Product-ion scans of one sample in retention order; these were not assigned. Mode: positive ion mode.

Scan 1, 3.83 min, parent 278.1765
abundant	91.0224 105.0405 117.0418 155.0614 179.0640 191.0650 203.0663 205.0816 218.0908 233.1156
less abundant	115.0258 129.0433 178.0565 192.0709 193.0806 204.0737 234.1182 278.1762

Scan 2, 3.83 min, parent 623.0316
abundant	477.9854 540.0037 558.0146 623.0312
less abundant	331.9427 393.9627 413.9708 415.9652 455.9819 475.9898 541.0062
low abundance	189.0674 269.9238 287.9354 289.9308 291.9259 351.9512 457.9787

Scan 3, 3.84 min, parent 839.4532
abundant	227.0859 381.2062 409.2014 489.2341 508.2736 509.2774 583.3229 607.3446
less abundant	86.0637 169.1114 189.0658 263.1261 310.1301 342.1723 410.2052 480.2774 584.3284 608.3478

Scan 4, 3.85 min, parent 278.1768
abundant	91.0226 105.0404 117.0417 155.0614 179.0644 191.0655 203.0658 204.0735 205.0823 218.0903 233.1159
less abundant	115.0255 129.0430 178.0568 192.0709 193.0802 205.0553 278.1764

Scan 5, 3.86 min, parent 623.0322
abundant	477.9852 540.0042 623.0314
less abundant	331.9432 351.9511 393.9641 413.9702 415.9648 455.9820 475.9890 541.0064 558.0149
low abundance	189.0667 269.9229 289.9302 290.9154 373.9564 457.9777

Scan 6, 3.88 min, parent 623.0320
abundant	477.9853 540.0039 558.0140 623.0315
less abundant	331.9435 351.9513 393.9634 413.9699 415.9663 455.9822 475.9901 541.0062
low abundance	269.9233 287.9345 289.9302 353.9463 373.9564 457.9784

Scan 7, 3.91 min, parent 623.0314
abundant	477.9857 540.0038 623.0318
less abundant	331.9437 351.9510 393.9633 413.9709 415.9652 455.9832 475.9893 541.0061 558.0155
low abundance	269.9233 289.9304 290.9151 329.9482 353.9468 457.9791

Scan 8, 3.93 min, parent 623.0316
abundant	477.9849 540.0032 558.0137 623.0314
less abundant	289.9303 331.9431 351.9501 393.9632 413.9705 415.9662 455.9820 475.9890 541.0062
low abundance	189.0663 269.9230 287.9345 353.9458 457.9774

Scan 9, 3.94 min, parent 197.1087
abundant	70.0304 98.0289 124.0841 154.0491 169.1111 197.1090
less abundant	72.0450 98.9451 100.0456 111.9957 116.9585 141.1123 153.0441
low abundance	92.9876 101.9948 124.9914 148.9868 152.0801

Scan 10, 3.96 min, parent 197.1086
abundant	70.0300 98.0292 154.0497 169.1098
less abundant	72.0452 98.9436 100.0468 111.9992 124.0859 141.1120 153.0426 197.1084
low abundance	126.0489 130.9743 140.9990 152.0858 155.0509 180.0828

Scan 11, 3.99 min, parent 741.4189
abundant	255.0980 283.0947 380.1523
less abundant	227.1007 284.0983 381.1554 465.2448 493.2409 494.2449
low abundance	86.0635 120.0536 129.0750 171.0550 183.1276 211.1256 231.1534 256.1013 382.1560

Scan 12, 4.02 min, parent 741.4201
abundant	255.0972 283.0940 380.1528
less abundant	86.0644 155.0585 171.0533 227.1002 256.1021 284.0972 381.1540 493.2413
low abundance	86.0269 129.0773 183.1286 211.1257 229.1381 465.2466 494.2408

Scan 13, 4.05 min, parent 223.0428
abundant	190.9814 207.0131 208.9932
less abundant	130.9748 169.0152 192.9780 209.9933 210.9892 214.9690
low abundance	98.9467 112.9622 136.9823 191.9802 198.9718

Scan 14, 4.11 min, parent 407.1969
abundant	407.1977
less abundant	70.0307 110.0414 211.1244 351.1335 405.2123
low abundance	86.0658 129.0745 130.9769 138.0402 148.9853 155.0619 164.9609 167.0024 195.0644 263.0662 352.1418 369.1858

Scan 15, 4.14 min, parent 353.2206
abundant	124.0492 130.9760 159.0927 183.0541 185.1111 351.2055 353.2188
less abundant	98.0301 110.0415 119.0621 120.0508 129.0441 129.0774 148.9894 155.0567 185.0123 223.0299 235.0953

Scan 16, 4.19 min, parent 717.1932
abundant	644.1636 645.1677 646.1577 657.1673 659.1680 717.1914
less abundant	70.0296 84.0477 127.0592 150.9845 155.0580 171.0538 189.0663 226.1371 647.1619 648.1594 658.1737 661.1612

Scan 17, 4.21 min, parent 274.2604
abundant	274.2603
less abundant	88.0437 256.2491
low abundance	70.0294 102.0608 106.0566 108.0614 117.0387 130.9745 148.9861 167.0011 179.0634 212.2199 230.2323 257.2533

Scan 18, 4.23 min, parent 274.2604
abundant	274.2595
less abundant	256.2499
low abundance	88.0431 91.0237 102.0605 106.0560 117.0422 130.9755 148.9874 218.0897 230.2311

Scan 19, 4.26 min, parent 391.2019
abundant	391.2010
less abundant	239.9956 389.2144
low abundance	84.0494 86.0263 120.0526 129.0760 130.9808 148.9875 166.9552 197.1086 258.0066 275.1025

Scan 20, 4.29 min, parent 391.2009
abundant	391.2021
less abundant	130.9749 389.2144
low abundance	84.0470 107.0553 110.0437 124.0116 166.9967 187.0046 195.0950 239.9961 258.0094

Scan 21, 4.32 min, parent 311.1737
abundant	209.0988
less abundant	111.0150 153.0306 163.0882 191.0862 210.1011 237.0926
low abundance	93.0368 98.9463 107.0185 109.0010 130.9740 149.0720 154.0379 181.0261 181.1033 205.0199 309.1216

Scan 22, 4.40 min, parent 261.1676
abundant	130.9751 148.9877
less abundant	98.9452 112.9620 134.9688 167.0001
low abundance	91.0219 100.9619 116.9564 132.9808 166.9545 184.9658 217.0574

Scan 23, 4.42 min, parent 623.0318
abundant	477.9854 540.0034 558.0146 623.0311
less abundant	289.9307 331.9437 351.9508 393.9633 413.9706 415.9664 455.9825 475.9899 541.0051
low abundance	269.9225 287.9348 333.9400 353.9460 457.9783

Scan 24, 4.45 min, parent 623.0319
abundant	477.9858 540.0038 558.0145 623.0317
less abundant	331.9435 351.9519 393.9638 413.9709 415.9660 455.9822 475.9899 541.0056
low abundance	269.9231 287.9354 289.9301 290.9158 353.9463 457.9785

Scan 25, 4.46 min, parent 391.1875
abundant	359.1602 374.1828 391.1860
less abundant	211.0588 227.0568 318.1177 335.1215 336.1257 360.1599 375.1859
low abundance	126.9943 179.0851 181.0442 195.0668 212.0638 337.1184 376.1823 389.2148

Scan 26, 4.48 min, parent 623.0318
abundant	477.9848 540.0036 558.0149 623.0316
less abundant	289.9307 331.9440 351.9503 393.9633 413.9701 415.9661 455.9827 475.9892 541.0061
low abundance	269.9227 290.9152 353.9469 373.9558 457.9799

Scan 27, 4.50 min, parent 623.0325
abundant	477.9847 540.0039 558.0146 623.0309
less abundant	331.9438 351.9515 393.9638 413.9709 415.9654 455.9834 475.9893 541.0057
low abundance	269.9228 287.9344 289.9306 290.9148 353.9459 457.9796

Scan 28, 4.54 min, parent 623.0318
abundant	477.9861 540.0038 623.0314
less abundant	331.9432 351.9514 393.9636 413.9705 415.9659 455.9831 475.9890 541.0071 558.0153
low abundance	269.9218 287.9347 289.9305 329.9484 395.9601 457.9791

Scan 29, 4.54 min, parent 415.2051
abundant	119.0576
less abundant	107.0563 120.0602 135.0544
low abundance	91.0226

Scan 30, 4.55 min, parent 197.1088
abundant	70.0298 98.0297 154.0498
less abundant	95.0180 98.9447 121.0012 124.0853 141.1120 150.9486 153.0421 169.1114 197.1068
low abundance	100.0462 111.9989 116.9599 132.9319 155.0559 180.0797

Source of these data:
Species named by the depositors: Skin microbe isolates
MS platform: impact HD
Preparation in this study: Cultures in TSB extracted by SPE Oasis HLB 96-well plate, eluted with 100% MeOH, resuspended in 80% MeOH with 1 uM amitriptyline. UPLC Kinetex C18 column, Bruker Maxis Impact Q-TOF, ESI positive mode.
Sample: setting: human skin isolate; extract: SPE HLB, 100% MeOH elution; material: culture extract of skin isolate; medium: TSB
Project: Human Skin Microbiome Isolates
Accession: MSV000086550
